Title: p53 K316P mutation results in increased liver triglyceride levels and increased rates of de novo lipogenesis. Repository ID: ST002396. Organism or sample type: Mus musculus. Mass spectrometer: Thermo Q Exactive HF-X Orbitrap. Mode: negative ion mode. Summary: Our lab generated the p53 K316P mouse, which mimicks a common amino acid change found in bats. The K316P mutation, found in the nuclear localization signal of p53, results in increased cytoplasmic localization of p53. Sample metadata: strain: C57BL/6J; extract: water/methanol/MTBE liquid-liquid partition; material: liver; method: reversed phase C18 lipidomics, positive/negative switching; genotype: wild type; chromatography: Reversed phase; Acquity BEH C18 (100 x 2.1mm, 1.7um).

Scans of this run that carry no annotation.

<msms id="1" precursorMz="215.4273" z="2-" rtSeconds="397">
<MZ>194.9873 125.8719 166.9920 122.8931 186.8969 60.7458 128.9946 157.8625 195.0056 173.0122 153.1275 110.6639 93.0411 52.6446 59.9463 100.0827 123.5775 124.9461 88.0238</MZ>
<intensity>100 86 81 49 40 36 31 30 28 18 18 17 17 17 16 16 16 16 15</intensity>
</msms>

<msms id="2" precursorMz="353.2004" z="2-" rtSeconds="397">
<MZ>353.2006 96.9590 216.5114 60.7458 266.9867 129.6141 81.5906 73.8850 102.6027</MZ>
<intensity>100 36 25 7 7 5 5 4 4</intensity>
</msms>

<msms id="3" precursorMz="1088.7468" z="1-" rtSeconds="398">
<MZ>197.1290 218.9489 155.0815 143.1179 186.1231 299.2108 256.2020 509.6888 230.9782 157.1341 874.5365 446.4534 131.0284 376.9371 186.0669 152.0634</MZ>
<intensity>100 83 68 62 51 39 38 34 34 34 32 30 30 30 29 28</intensity>
</msms>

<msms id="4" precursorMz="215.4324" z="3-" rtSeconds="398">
<MZ>194.9879 125.8723 166.9915 60.9930 157.8619 195.0056 128.9945 186.8963 122.8929 320.3059 54.8727 184.4049 60.0679 351.5167 85.7159 553.8682 261.0026 196.2239 57.0412</MZ>
<intensity>100 95 66 40 31 27 27 25 23 20 20 20 19 18 18 18 17 17 16</intensity>
</msms>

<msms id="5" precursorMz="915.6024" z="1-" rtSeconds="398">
<MZ>302.1877 202.7440 627.2626 64.3063 618.2976 64.3101</MZ>
<intensity>100 67 66 64 62 55</intensity>
</msms>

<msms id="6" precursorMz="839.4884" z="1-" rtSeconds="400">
<MZ>214.9467 60.9477 60.9444 214.9718 301.2197</MZ>
<intensity>100 27 25 17 14</intensity>
</msms>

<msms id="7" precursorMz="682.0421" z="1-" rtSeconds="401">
<MZ>453.0328 682.0369 60.9909 60.9873 644.8079 609.8170 642.7067 647.0735 87.8713</MZ>
<intensity>100 68 65 49 44 41 41 40 39</intensity>
</msms>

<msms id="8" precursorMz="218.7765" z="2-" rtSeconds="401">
<MZ>198.9820 178.9926 199.0000 170.9870 132.9897 60.9996 108.1383 179.0111 78.0014 90.5141 66.8061 83.3299 85.0575 67.6400</MZ>
<intensity>100 56 56 40 20 19 17 16 15 15 14 14 13 13</intensity>
</msms>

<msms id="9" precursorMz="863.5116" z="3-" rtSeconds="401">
<MZ>435.0241</MZ>
<intensity>100</intensity>
</msms>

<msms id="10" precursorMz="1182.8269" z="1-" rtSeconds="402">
<MZ>215.1137 143.7291 911.3332 103.3203 335.4054</MZ>
<intensity>100 15 15 15 14</intensity>
</msms>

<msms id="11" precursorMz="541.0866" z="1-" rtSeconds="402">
<MZ>497.0947 213.0143 215.1057 215.0803 60.9071 60.9042 302.1939 219.0773 397.4869 348.3758</MZ>
<intensity>100 68 52 17 13 12 10 8 8 8</intensity>
</msms>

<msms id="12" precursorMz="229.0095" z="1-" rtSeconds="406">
<MZ>229.0094</MZ>
<intensity>100</intensity>
</msms>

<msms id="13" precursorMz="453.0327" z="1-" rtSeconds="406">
<MZ>453.0340 213.0139 143.0106 60.9909 224.2787 159.0874 220.7540 59.0083</MZ>
<intensity>100 57 32 19 10 8 8 7</intensity>
</msms>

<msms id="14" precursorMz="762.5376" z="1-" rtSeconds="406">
<MZ>762.5284 302.1879 60.9869 237.1185 105.0262 60.9899 529.2615 633.7753 730.2496 402.7451 582.8113</MZ>
<intensity>100 87 64 52 51 50 49 49 48 48 45</intensity>
</msms>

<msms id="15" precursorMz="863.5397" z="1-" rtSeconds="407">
<MZ>213.0145 435.0216 60.9932 60.9903 64.0019 341.0031</MZ>
<intensity>100 46 44 43 36 33</intensity>
</msms>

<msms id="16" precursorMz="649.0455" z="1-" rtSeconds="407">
<MZ>649.0444 435.0205 344.7123 360.8575 301.2465 51.9499</MZ>
<intensity>100 21 18 18 18 13</intensity>
</msms>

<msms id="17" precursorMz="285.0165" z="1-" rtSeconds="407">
<MZ>257.0219 264.9904 244.9844 216.9886 224.9976 178.9921 60.9905 190.9410 167.8122</MZ>
<intensity>100 35 24 17 11 10 10 8 8</intensity>
</msms>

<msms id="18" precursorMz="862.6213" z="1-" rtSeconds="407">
<MZ>60.9895 703.5103 213.0141 697.2283 452.9334 492.0569 104.9261 596.5098</MZ>
<intensity>100 72 67 50 48 48 47 46</intensity>
</msms>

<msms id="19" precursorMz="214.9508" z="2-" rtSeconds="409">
<MZ>194.9866 166.9920 122.8929 186.8973 125.8721 128.9949 195.0057 116.9939 60.9929 60.9901 80.1490 95.2280 126.9465 129.6440 168.6555 58.5643</MZ>
<intensity>100 47 40 33 31 25 23 17 17 16 15 15 14 14 13 12</intensity>
</msms>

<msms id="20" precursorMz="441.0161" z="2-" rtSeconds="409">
<MZ>441.0180 215.6918 302.1964 60.8179 370.6970 445.5402 108.4122 342.8622 238.1244 146.1443 359.1107 148.3706 82.3302 61.8396 51.5407 50.5538 51.6075</MZ>
<intensity>100 33 13 11 9 8 8 7 7 7 7 7 7 6 6 6 6</intensity>
</msms>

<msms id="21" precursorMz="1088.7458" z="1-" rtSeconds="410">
<MZ>197.1294 155.0820 143.1177 186.1244 1088.7520 408.7693 633.5534 153.9140 232.9447 703.1012 507.5204 662.7487 292.8286</MZ>
<intensity>100 65 54 46 43 42 35 32 32 32 32 32 31</intensity>
</msms>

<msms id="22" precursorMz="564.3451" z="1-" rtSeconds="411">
<MZ>564.3441 223.2648 99.9953 110.9230</MZ>
<intensity>100 4 4 4</intensity>
</msms>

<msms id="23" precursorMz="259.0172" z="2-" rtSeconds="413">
<MZ>259.0174 213.0140 143.0106 239.0143 163.0168 211.0149 217.9540 192.9886 217.9784 257.0053 218.9865 214.0172 231.0247 60.6710 190.9921 154.9927 54.6722 75.3909</MZ>
<intensity>100 28 9 6 3 3 2 2 2 2 1 1 1 1 1 1 1 1</intensity>
</msms>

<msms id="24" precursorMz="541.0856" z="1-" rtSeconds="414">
<MZ>497.0956 213.0134 60.9908 60.9939 123.1528 292.2261 72.0612</MZ>
<intensity>100 81 21 19 10 10 10</intensity>
</msms>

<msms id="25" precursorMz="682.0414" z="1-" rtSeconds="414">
<MZ>218.9526 453.0351 682.0387 213.0147 118.8956 433.3864 364.3927</MZ>
<intensity>100 86 81 77 51 48 44</intensity>
</msms>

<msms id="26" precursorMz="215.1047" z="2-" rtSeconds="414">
<MZ>194.9874 166.9920 216.6698 125.8723 122.8933 186.8968 128.9946 195.0058 157.8629 116.9953 79.1963 232.7149 178.5024 84.2007 88.6667 139.7753 62.5915 78.0686 89.4475 90.2320</MZ>
<intensity>100 68 65 55 49 43 34 33 30 19 19 19 19 18 17 17 16 15 15 15</intensity>
</msms>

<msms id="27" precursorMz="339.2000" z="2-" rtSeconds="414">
<MZ>339.1999 183.0112 216.6592 318.9817 216.6845 60.7346 278.9867 290.9886 59.0852 221.7454 76.0150 60.2309 68.6771 297.2231 54.8640 164.8134</MZ>
<intensity>100 11 7 5 5 4 4 3 3 3 2 2 2 2 2 2</intensity>
</msms>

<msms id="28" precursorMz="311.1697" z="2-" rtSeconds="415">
<MZ>311.1693 183.0116 290.9836 217.0388 250.9944 271.0010 133.6434 62.9734 60.7139 293.2115 58.0613 60.5752 184.0184 59.9478 60.7108 86.1950 72.3424</MZ>
<intensity>100 11 8 5 2 2 1 1 1 1 1 1 1 1 1 1 1</intensity>
</msms>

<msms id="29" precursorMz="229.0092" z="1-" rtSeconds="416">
<MZ>229.0092</MZ>
<intensity>100</intensity>
</msms>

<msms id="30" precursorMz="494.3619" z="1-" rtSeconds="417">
<MZ>494.3571 96.9588 78.9580 140.0110 433.3072 270.9950 350.4167 265.1912 61.9803</MZ>
<intensity>100 69 58 42 25 12 12 10 8</intensity>
</msms>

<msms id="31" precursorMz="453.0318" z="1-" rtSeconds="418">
<MZ>453.0345 213.0138 143.0105 364.9846 412.9888 302.2389</MZ>
<intensity>100 35 17 7 5 5</intensity>
</msms>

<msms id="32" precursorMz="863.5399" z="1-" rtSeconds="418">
<MZ>213.0130 218.9298 218.9528 723.5557 191.9046 215.0959</MZ>
<intensity>100 97 83 63 47 45</intensity>
</msms>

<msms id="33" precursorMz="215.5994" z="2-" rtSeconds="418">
<MZ>194.9878 125.8725 166.9922 157.8623 128.9950 218.9223 195.0054 165.2400 122.8934 60.6391 116.9949 218.9419 55.3268 78.8122</MZ>
<intensity>100 95 85 45 36 36 31 30 26 25 23 23 21 21</intensity>
</msms>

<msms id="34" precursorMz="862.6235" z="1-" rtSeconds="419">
<MZ>213.0140 60.9892 63.9398</MZ>
<intensity>100 70 30</intensity>
</msms>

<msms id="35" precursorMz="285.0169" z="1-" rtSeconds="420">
<MZ>257.0216 264.9901 244.9842 216.9893 173.1016 236.2472 78.1074 232.9092</MZ>
<intensity>100 33 26 16 9 7 7 7</intensity>
</msms>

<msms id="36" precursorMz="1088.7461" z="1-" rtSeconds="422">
<MZ>197.1294 155.0823 893.6331 256.2079 910.8905 143.1173 275.7874 294.7849 186.1237 155.1872</MZ>
<intensity>100 70 53 49 43 40 38 37 33 30</intensity>
</msms>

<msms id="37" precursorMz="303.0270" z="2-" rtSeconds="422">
<MZ>257.0208 217.1479 282.9781 217.1729 216.9895 60.7068 254.9843 60.7037 107.5164 171.0466 163.6139 105.5147</MZ>
<intensity>100 34 33 32 28 22 20 14 13 12 12 12</intensity>
</msms>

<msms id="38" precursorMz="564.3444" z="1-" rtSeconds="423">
<MZ>564.3445 217.3195 60.7009 54.5979 51.8671 156.7919 82.1201</MZ>
<intensity>100 71 38 16 16 16 14</intensity>
</msms>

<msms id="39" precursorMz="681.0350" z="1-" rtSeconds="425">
<MZ>60.9898 681.0313 489.5587 157.9183 394.8456 99.0726</MZ>
<intensity>100 59 49 49 48 46</intensity>
</msms>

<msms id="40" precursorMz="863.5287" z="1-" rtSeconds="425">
<MZ>213.0137 60.9890 617.8196 546.8923 128.8288 544.6532 388.8454 542.0259</MZ>
<intensity>100 89 45 44 42 41 40 39</intensity>
</msms>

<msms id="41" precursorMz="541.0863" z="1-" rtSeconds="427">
<MZ>497.0956 213.0142 302.2314 195.0237 216.8964</MZ>
<intensity>100 79 9 8 7</intensity>
</msms>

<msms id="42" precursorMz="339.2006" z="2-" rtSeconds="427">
<MZ>339.2000 183.0115 217.0433 298.9938 290.9834 318.9865 278.9850 66.2051 94.3233 79.8294 163.4615 85.3923 214.6946 197.0263 178.2011 204.1723 175.7462 57.3310 53.2205</MZ>
<intensity>100 9 8 4 4 4 4 3 2 2 2 2 2 2 2 2 2 2 2</intensity>
</msms>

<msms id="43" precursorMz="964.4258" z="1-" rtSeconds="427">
<MZ>302.1861 338.4181 78.9580 382.4501 535.1475 599.6201 511.2994 287.2358 270.2563 112.8410 902.7472 161.0180</MZ>
<intensity>100 90 89 74 72 71 67 64 62 58 58 57</intensity>
</msms>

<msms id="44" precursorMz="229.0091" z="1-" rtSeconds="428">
<MZ>229.0091</MZ>
<intensity>100</intensity>
</msms>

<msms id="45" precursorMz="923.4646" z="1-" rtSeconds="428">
<MZ>327.2323 336.0653 576.8727 121.9580 102.8667</MZ>
<intensity>100 62 59 57 55</intensity>
</msms>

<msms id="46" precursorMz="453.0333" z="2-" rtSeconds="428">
<MZ>453.0353 213.0149 215.5878 143.0109 60.8281 77.2010 369.6412 334.7202 212.8291 60.8250 51.9893 78.1437 61.0321 75.0098 73.3033</MZ>
<intensity>100 57 51 22 17 8 8 8 8 8 8 8 7 7 7</intensity>
</msms>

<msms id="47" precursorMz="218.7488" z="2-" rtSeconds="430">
<MZ>198.9812 198.9994 170.9869 178.9926 154.9914 60.9937 190.9896 60.9905 179.0110 132.9907 135.8021 173.5644 52.2026 66.1293 88.6308 50.2943 120.5116 79.2279</MZ>
<intensity>100 87 81 77 48 41 38 34 31 28 23 22 21 21 19 19 19 17</intensity>
</msms>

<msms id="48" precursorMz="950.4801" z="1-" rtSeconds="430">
<MZ>851.8268 937.7386 773.3141 472.8045 561.2328 270.9543 74.0120</MZ>
<intensity>100 92 89 87 82 79 77</intensity>
</msms>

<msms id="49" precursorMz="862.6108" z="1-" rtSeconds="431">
<MZ>213.0144 632.5286 175.0451 181.0262</MZ>
<intensity>100 46 41 39</intensity>
</msms>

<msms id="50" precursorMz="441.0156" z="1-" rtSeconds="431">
<MZ>441.0166 96.9588 302.2379 60.9924 66.0380 380.9769</MZ>
<intensity>100 17 13 8 7 6</intensity>
</msms>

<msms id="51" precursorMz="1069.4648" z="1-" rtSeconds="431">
<MZ>218.8454 197.4612 76.6774 152.4179 169.5789</MZ>
<intensity>100 41 36 34 32</intensity>
</msms>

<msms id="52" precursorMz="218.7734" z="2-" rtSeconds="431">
<MZ>198.9815 198.9994 178.9924 170.9866 60.6982 154.9920 132.9895 190.9901 96.5446 70.8347 81.3664 81.3719 130.5125 105.3868 140.1687</MZ>
<intensity>100 88 82 55 37 34 34 28 23 22 21 20 19 19 18</intensity>
</msms>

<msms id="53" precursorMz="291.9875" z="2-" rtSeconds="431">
<MZ>291.9873 228.0251 217.3220 60.6973 217.3445 85.8786 53.1575</MZ>
<intensity>100 94 10 5 5 3 3</intensity>
</msms>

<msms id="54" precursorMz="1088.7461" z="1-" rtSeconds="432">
<MZ>197.1296 143.1178 155.0824 302.1912 186.1245 508.3498 1088.7388 256.2035 101.0709 747.5239 358.2753 641.3226 125.1252 118.9652 804.0834 144.1024 121.0004</MZ>
<intensity>100 77 70 70 66 54 50 46 44 43 42 40 40 37 37 36 32</intensity>
</msms>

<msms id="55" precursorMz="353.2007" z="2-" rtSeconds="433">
<MZ>353.2007 96.9590 216.5015 312.9878 60.7447 332.9883 266.9861 274.4522 145.9834 160.7992 60.9900 110.7469 55.0664 74.3274</MZ>
<intensity>100 34 15 5 5 4 4 3 3 3 3 3 3 3</intensity>
</msms>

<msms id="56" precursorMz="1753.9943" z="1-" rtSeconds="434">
<MZ>327.2333 1629.2433 439.2453 838.4958 186.5862</MZ>
<intensity>100 60 51 49 44</intensity>
</msms>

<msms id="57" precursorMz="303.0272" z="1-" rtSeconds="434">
<MZ>257.0219 282.9805 262.9951 216.9896 217.1362 60.9905 283.0072 227.0774 128.9509 97.8788</MZ>
<intensity>100 44 44 34 22 20 16 15 13 11</intensity>
</msms>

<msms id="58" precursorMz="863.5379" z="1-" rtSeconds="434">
<MZ>60.9894 213.0140 468.7348 703.6875 784.4100 589.4587 309.7621 81.0018</MZ>
<intensity>100 58 51 46 44 41 35 35</intensity>
</msms>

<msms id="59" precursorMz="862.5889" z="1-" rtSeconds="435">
<MZ>213.0132 631.8581 113.1284 87.9173</MZ>
<intensity>100 74 72 66</intensity>
</msms>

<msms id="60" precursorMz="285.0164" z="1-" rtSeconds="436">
<MZ>257.0220 264.9873 244.9840 216.9892 178.9923 141.0355 281.9596 164.9731 127.9818 96.9652 125.0753</MZ>
<intensity>100 39 25 23 10 9 9 7 7 7 7</intensity>
</msms>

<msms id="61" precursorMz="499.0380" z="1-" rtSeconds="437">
<MZ>453.0349 213.0133 314.9897 88.8920</MZ>
<intensity>100 26 23 16</intensity>
</msms>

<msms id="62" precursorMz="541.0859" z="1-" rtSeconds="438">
<MZ>497.0957 213.0139 217.0404 332.3103 521.0013 373.6715 59.0363</MZ>
<intensity>100 62 26 10 8 8 6</intensity>
</msms>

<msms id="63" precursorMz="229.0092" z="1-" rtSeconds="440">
<MZ>229.0092 209.0027</MZ>
<intensity>100 1</intensity>
</msms>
